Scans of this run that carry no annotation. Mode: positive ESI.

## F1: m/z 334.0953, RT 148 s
{"mz": [84.0802, 86.0963, 105.0332, 106.0367, 129.1024, 143.1185, 149.0594, 150.0631, 201.1222, 215.0211, 257.1597, 258.1437], "i": [11, 32, 223, 28, 23, 25, 999, 107, 27, 17, 14, 19]}

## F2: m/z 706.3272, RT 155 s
{"mz": [164.0749, 213.1229, 214.1243, 297.0886, 327.1000, 337.1034, 338.1049, 345.1078, 365.1365, 366.1409, 382.1807, 393.2963, 407.0546, 410.1727, 412.1887, 440.1836, 459.1967, 476.2029, 494.2154, 602.0200], "i": [39, 433, 55, 62, 75, 780, 106, 46, 999, 182, 103, 40, 113, 98, 98, 163, 58, 108, 94, 42]}

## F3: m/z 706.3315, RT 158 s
{"mz": [138.0551, 213.1238, 214.1249, 297.0896, 327.0969, 337.1039, 338.1105, 345.1122, 363.1263, 365.1353, 366.1386, 376.1903, 382.1805, 393.2924, 407.0534, 408.0628, 410.1761, 412.1913, 440.1819, 441.1815, 458.1942, 476.1901, 494.2147, 706.3332], "i": [45, 377, 43, 55, 57, 679, 106, 40, 59, 999, 126, 40, 53, 78, 76, 40, 97, 147, 153, 43, 64, 54, 101, 44]}

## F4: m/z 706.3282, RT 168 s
{"mz": [213.0782, 213.1238, 214.1260, 297.0894, 327.0997, 337.1042, 338.1086, 363.1144, 365.0799, 365.1341, 366.1409, 367.1486, 382.1696, 391.0856, 393.2991, 407.0558, 410.1692, 412.1829, 413.1986, 440.1859, 441.1878, 458.1973, 476.2058, 494.2161], "i": [43, 552, 98, 71, 99, 692, 158, 50, 44, 999, 169, 68, 64, 44, 51, 139, 115, 97, 46, 181, 47, 47, 101, 110]}

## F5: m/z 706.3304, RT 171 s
{"mz": [116.0687, 149.0582, 213.1234, 214.1245, 263.1060, 317.1186, 327.0978, 337.1045, 338.1070, 365.1345, 366.1357, 376.1831, 379.1116, 393.2953, 407.0570, 409.0498, 410.1727, 412.1897, 413.1990, 440.1834, 459.2020, 494.2153], "i": [58, 51, 509, 67, 98, 45, 60, 657, 92, 999, 171, 51, 43, 59, 135, 60, 50, 96, 42, 173, 59, 44]}

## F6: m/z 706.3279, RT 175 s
{"mz": [70.0663, 213.1231, 214.1253, 243.0969, 281.1097, 297.0930, 327.1015, 337.1034, 338.1076, 365.1349, 366.1423, 382.1804, 407.0569, 408.0603, 410.1773, 412.1926, 413.1969, 440.1869, 441.1849, 476.2003, 494.2144, 706.3221], "i": [52, 561, 74, 49, 71, 91, 104, 782, 204, 999, 164, 133, 110, 76, 77, 96, 64, 278, 82, 86, 101, 57]}

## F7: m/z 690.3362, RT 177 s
{"mz": [116.0683, 203.0801, 212.0758, 213.1226, 214.1264, 230.0838, 248.0943, 266.1097, 281.0947, 282.0943, 283.1091, 301.1205, 302.1293, 311.1031, 319.1337, 326.2061, 329.1158, 330.1190, 331.1179, 337.1072, 347.1274, 348.1245, 365.1398, 367.1140, 394.1787, 424.1906, 425.1926, 442.2004, 443.2003, 460.2091, 478.2264, 479.2230, 636.3019, 637.3079, 688.3088, 690.3323], "i": [33, 15, 12, 999, 132, 17, 38, 13, 16, 12, 20, 61, 12, 58, 21, 36, 122, 26, 12, 12, 66, 19, 18, 14, 38, 63, 23, 40, 16, 48, 20, 15, 35, 14, 15, 19]}

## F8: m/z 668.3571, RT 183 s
{"mz": [164.1062, 194.1165, 196.1327, 197.1361, 199.1806, 212.1271, 227.1741, 230.1375, 277.1903, 278.1935, 279.2061, 289.1906, 305.1859, 306.1880, 307.2007, 308.2043, 309.1797, 317.1843, 325.2116, 335.1962, 339.1891, 343.2213, 344.2528, 371.2166, 392.1905, 422.2637, 423.2676, 434.2635, 435.2666, 452.2744, 453.2783, 470.2838, 487.2627, 488.2935, 650.3477, 668.3579], "i": [67, 86, 266, 40, 89, 61, 98, 157, 579, 123, 93, 82, 326, 69, 244, 54, 97, 96, 86, 170, 46, 64, 40, 41, 84, 999, 220, 265, 65, 453, 119, 51, 49, 72, 48, 57]}

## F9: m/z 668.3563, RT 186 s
{"mz": [86.0978, 164.1058, 194.1176, 196.1330, 199.1757, 211.1440, 212.1257, 213.1251, 214.1260, 227.1768, 230.1371, 239.1771, 277.1902, 278.1957, 279.2026, 305.1843, 306.1900, 307.1989, 308.2032, 309.1825, 317.1880, 325.2140, 335.1985, 339.1896, 422.2637, 423.2642, 424.2717, 434.2664, 435.2653, 452.2726, 453.2753, 487.2640, 488.2887, 622.0254, 650.3392, 668.3544], "i": [57, 125, 91, 185, 62, 48, 85, 155, 46, 62, 111, 43, 667, 99, 102, 359, 66, 218, 75, 78, 104, 99, 83, 50, 999, 332, 51, 149, 60, 470, 134, 44, 44, 134, 70, 50]}

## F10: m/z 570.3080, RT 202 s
{"mz": [70.0649, 86.0968, 104.0520, 105.0338, 116.0696, 136.0797, 146.0631, 149.0578, 164.1067, 174.0568, 189.1028, 196.1315, 197.1324, 199.0919, 213.1221, 214.1259, 215.1273, 217.1000, 227.0815, 230.1378, 245.0948, 245.1814, 246.0964, 258.1017, 323.1946, 324.1986, 330.1883, 353.2057, 358.1726, 371.2119, 372.2132, 389.2210, 392.1872, 507.2572, 533.2681, 570.3145], "i": [26, 14, 30, 11, 69, 11, 71, 25, 16, 15, 11, 21, 16, 16, 999, 120, 14, 66, 28, 12, 170, 15, 34, 20, 139, 23, 19, 20, 25, 20, 11, 14, 12, 12, 19, 478]}

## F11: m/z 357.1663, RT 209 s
{"mz": [89.0600, 99.0424, 105.0334, 133.0835, 139.0481, 144.0790, 148.0536, 149.0574, 152.0593, 160.0588, 161.0659, 163.0278, 163.0746, 181.0385, 182.0680, 183.0783, 189.0457, 203.0641, 204.0830, 207.0529, 216.0823, 219.0961, 233.0681, 237.0995, 251.0788, 260.1104, 277.0934, 282.1234, 287.1461, 305.1537, 321.1214, 331.1713, 335.1532, 347.1629, 355.2815, 357.1662], "i": [62, 84, 924, 86, 95, 64, 66, 86, 62, 68, 164, 84, 619, 84, 84, 106, 83, 72, 87, 276, 80, 66, 166, 76, 313, 120, 243, 79, 74, 77, 136, 113, 275, 81, 87, 999]}

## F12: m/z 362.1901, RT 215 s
{"mz": [89.0597, 90.0626, 95.0489, 99.0438, 105.0333, 106.0367, 133.0861, 144.0770, 161.0628, 163.0748, 164.0781, 174.0704, 177.1116, 207.0534, 218.0957, 233.0681, 251.0796, 263.0771, 277.0955, 337.6718, 338.1805, 359.1799, 359.6837, 360.1832, 362.1902], "i": [116, 40, 36, 37, 978, 70, 129, 52, 51, 999, 164, 62, 51, 138, 53, 109, 140, 50, 112, 49, 58, 141, 209, 108, 332]}

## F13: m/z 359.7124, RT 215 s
{"mz": [89.0586, 105.0329, 106.0359, 124.0795, 133.0833, 161.0648, 163.0284, 163.0748, 164.0786, 166.0896, 174.0715, 177.1115, 181.0342, 183.0760, 189.0419, 196.0853, 205.0884, 207.0530, 217.1031, 218.0980, 225.0632, 227.1020, 233.0698, 240.1137, 249.1168, 251.0800, 252.0845, 262.1233, 271.1324, 277.0958, 303.1129, 315.1497, 321.1185, 337.1680, 347.1377, 357.2729], "i": [404, 999, 48, 42, 154, 66, 101, 922, 181, 40, 160, 80, 70, 83, 79, 160, 86, 227, 64, 85, 40, 74, 166, 88, 63, 339, 73, 49, 59, 221, 55, 75, 98, 139, 54, 40]}

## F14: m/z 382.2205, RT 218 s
{"mz": [89.0589, 131.0683, 133.0857, 144.0787, 145.0167, 155.0690, 161.0653, 163.0260, 174.0709, 177.1122, 179.0019, 181.0390, 196.0861, 205.0944, 207.0545, 218.1005, 221.1379, 227.1005, 233.0688, 240.1115, 249.1246, 251.0766, 277.0953, 284.1385, 293.1431, 303.1057, 321.1198, 337.1697, 359.1825, 359.6840, 365.1439], "i": [824, 86, 999, 205, 79, 89, 89, 142, 131, 304, 75, 128, 185, 96, 170, 183, 82, 80, 276, 362, 103, 373, 371, 124, 76, 110, 234, 89, 349, 164, 105]}

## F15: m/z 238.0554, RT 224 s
{"mz": [77.0382, 81.0330, 95.0494, 105.0334, 106.0358, 126.9838, 128.9632, 132.9737, 148.9847, 149.0593, 149.9866, 150.0620, 150.9832, 151.9857, 153.9885, 154.9791, 160.9834, 164.9631, 166.9964, 167.9934, 168.9935, 169.9977, 177.0001, 182.9745, 187.0044, 194.9708, 195.0098, 196.0113, 200.9829, 204.9682, 211.9826, 212.9835, 213.9861, 220.9917, 229.9942, 230.9940], "i": [54, 24, 87, 999, 72, 31, 17, 49, 17, 305, 26, 40, 643, 56, 14, 18, 19, 25, 13, 11, 250, 25, 45, 12, 33, 30, 65, 16, 28, 26, 15, 182, 18, 20, 17, 69]}

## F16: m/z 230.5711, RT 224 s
{"mz": [56.9656, 77.0383, 95.0485, 100.9901, 105.0334, 106.0367, 117.0004, 119.0013, 137.0109, 145.0164, 149.0593, 150.0620, 151.0643, 160.9903, 161.9949, 163.0274, 179.0008, 180.0048, 181.0372, 184.0014, 197.0114, 198.0160, 202.0129, 215.0219, 216.0246, 217.0247, 219.0160], "i": [13, 89, 108, 20, 999, 86, 24, 30, 19, 26, 453, 79, 11, 120, 12, 57, 282, 22, 29, 14, 544, 47, 10, 705, 56, 11, 10]}

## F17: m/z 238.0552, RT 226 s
{"mz": [77.0375, 81.0351, 95.0494, 96.0503, 105.0332, 106.0372, 126.9795, 132.9729, 134.9732, 134.9925, 148.9872, 149.0591, 149.9860, 150.0628, 150.9826, 151.9842, 164.9637, 167.0017, 168.9937, 169.9969, 170.9973, 176.9970, 194.9739, 195.0116, 200.9869, 212.9836, 230.9910], "i": [84, 18, 92, 17, 999, 52, 23, 39, 22, 16, 24, 280, 22, 28, 525, 21, 24, 20, 246, 19, 22, 22, 42, 50, 19, 178, 51]}

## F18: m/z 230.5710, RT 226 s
{"mz": [77.0390, 95.0484, 100.9908, 105.0332, 106.0368, 117.0019, 119.0011, 137.0121, 145.0173, 147.9817, 149.0590, 150.0619, 160.9913, 161.9948, 163.0280, 165.9942, 179.0016, 180.0028, 181.0373, 197.0117, 198.0160, 215.0222, 216.0235, 217.0229, 219.0158], "i": [80, 142, 21, 999, 111, 13, 32, 15, 31, 11, 576, 92, 123, 11, 53, 12, 245, 16, 31, 495, 60, 742, 55, 11, 17]}

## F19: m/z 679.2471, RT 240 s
{"mz": [89.0594, 133.0856, 149.0596, 155.0716, 177.1143, 213.1209, 337.1028, 338.1070, 365.1339, 366.1378, 367.1399, 391.0862, 677.3608], "i": [29, 45, 11, 16, 14, 15, 479, 94, 999, 247, 30, 14, 65]}

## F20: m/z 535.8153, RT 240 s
{"mz": [89.0597, 124.0762, 126.0206, 133.0855, 144.0770, 146.0965, 148.0029, 157.1032, 166.0887, 177.1120, 215.0221, 221.1362, 223.1497, 241.1630, 247.1494, 276.1367, 294.1428, 318.2257, 335.2367, 336.2436, 337.1037, 353.2466, 461.2452, 462.2635, 463.2624, 479.2426, 484.2457], "i": [924, 212, 282, 999, 221, 194, 365, 219, 262, 886, 171, 345, 187, 194, 180, 208, 262, 214, 250, 262, 392, 189, 325, 314, 178, 300, 223]}

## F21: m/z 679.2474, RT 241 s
{"mz": [89.0570, 133.0830, 337.1034, 338.1072, 339.1071, 365.1343, 366.1372, 367.1423, 677.3535], "i": [14, 10, 438, 97, 18, 999, 238, 36, 37]}

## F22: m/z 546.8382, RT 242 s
{"mz": [87.0428, 89.0600, 102.0643, 124.0802, 131.0685, 133.0863, 144.0741, 146.0939, 149.0587, 177.1117, 178.1156, 213.1188, 221.1342, 233.0408, 233.0771, 234.0785, 285.0688, 299.1419, 310.1570, 337.0293, 337.1024, 338.1058, 339.1082, 545.2819], "i": [14, 98, 16, 25, 12, 108, 19, 15, 13, 81, 18, 11, 25, 10, 162, 14, 10, 14, 31, 12, 999, 178, 16, 36]}

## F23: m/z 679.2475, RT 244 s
{"mz": [138.0563, 204.0854, 337.1032, 338.1082, 339.1125, 365.1340, 366.1382, 367.1421, 391.0825, 677.3361], "i": [14, 19, 499, 96, 16, 999, 233, 38, 12, 12]}

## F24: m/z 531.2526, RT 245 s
{"mz": [126.0208, 148.0042, 149.0576, 159.1188, 169.1003, 197.1303, 208.0632, 209.1341, 211.1461, 213.1257, 227.1420, 229.1603, 251.1787, 253.1551, 269.1908, 281.2248, 293.2255, 317.2221, 331.2031, 333.2196, 335.2352, 336.2371, 349.2116, 351.2300, 353.2466, 354.2477, 355.2214, 356.2247, 378.1744, 460.2516, 461.2507, 476.2438, 478.2613, 479.2643, 528.3651, 531.2526], "i": [248, 106, 54, 51, 61, 78, 104, 69, 67, 50, 79, 77, 54, 123, 76, 48, 55, 148, 77, 79, 417, 87, 55, 65, 198, 51, 714, 165, 48, 329, 92, 87, 205, 94, 53, 999]}

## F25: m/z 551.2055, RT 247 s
{"mz": [113.9635, 131.9736, 148.0027, 149.0678, 154.9335, 154.9905, 172.9420, 190.9518, 208.9617, 211.1436, 211.9295, 213.1227, 213.9697, 214.1270, 225.0679, 229.9408, 296.1960, 326.2095, 337.1025, 338.1058, 339.1055, 354.1283, 369.1443, 387.1582, 388.1613, 389.1966, 405.1690, 406.1730, 425.2289, 427.2404, 460.2464, 469.1529, 470.1513, 485.1282, 487.1641, 488.1676], "i": [418, 319, 205, 92, 191, 124, 118, 204, 108, 110, 150, 759, 108, 133, 650, 94, 97, 120, 535, 435, 94, 105, 168, 600, 143, 141, 546, 176, 245, 112, 103, 570, 166, 189, 999, 128]}

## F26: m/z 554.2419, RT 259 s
{"mz": [149.0602, 213.1188, 337.1046, 409.2281, 518.2175, 536.2337, 537.2282, 550.2150, 551.2150, 552.2177, 552.3099, 554.2434], "i": [29, 24, 66, 30, 48, 100, 36, 21, 148, 98, 25, 999]}

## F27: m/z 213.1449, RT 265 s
{"mz": [77.0384, 81.0709, 105.0332, 106.0372, 131.9289, 149.0597], "i": [121, 40, 999, 134, 41, 413]}

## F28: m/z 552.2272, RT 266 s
{"mz": [89.0566, 133.0834, 149.0612, 188.1057, 213.1239, 230.1375, 277.0916, 337.1029, 338.1045, 339.1086, 365.1277, 534.2208, 536.2267, 537.2717, 549.3655, 552.2256], "i": [39, 32, 37, 33, 50, 31, 34, 174, 50, 62, 34, 64, 33, 40, 49, 999]}

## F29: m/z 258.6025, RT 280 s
{"mz": [77.0395, 79.0544, 81.0708, 85.0282, 91.0541, 95.0488, 95.0835, 103.0379, 103.0538, 105.0326, 105.0681, 106.0350, 107.0477, 109.1014, 112.9882, 119.0851, 123.0429, 133.0649, 133.0989, 144.1020, 145.1001, 147.0800, 147.1142, 160.9904, 162.1113, 163.0747, 163.1139, 164.0775, 165.0908, 179.0017, 180.0038, 189.0427, 197.0105, 198.0132, 215.0215, 216.0264], "i": [49, 33, 23, 147, 46, 63, 22, 25, 23, 999, 90, 58, 29, 21, 24, 64, 22, 28, 24, 71, 35, 24, 26, 88, 223, 424, 46, 74, 49, 162, 20, 24, 274, 32, 470, 44]}

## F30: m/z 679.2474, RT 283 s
{"mz": [163.0730, 243.0980, 337.1025, 338.1055, 339.1074, 353.2260, 365.0273, 365.1335, 366.1368, 367.1376, 369.1891, 387.2070, 391.0882, 676.3788], "i": [12, 22, 521, 127, 27, 32, 14, 999, 235, 41, 25, 42, 13, 12]}

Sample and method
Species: Homo sapiens
MS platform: maXis
Preparation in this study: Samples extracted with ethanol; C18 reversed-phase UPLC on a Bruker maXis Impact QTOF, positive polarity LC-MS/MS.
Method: C18 RP-UPLC maXis Impact positive mode
Material: feces
Clinical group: healthy late preterm infant
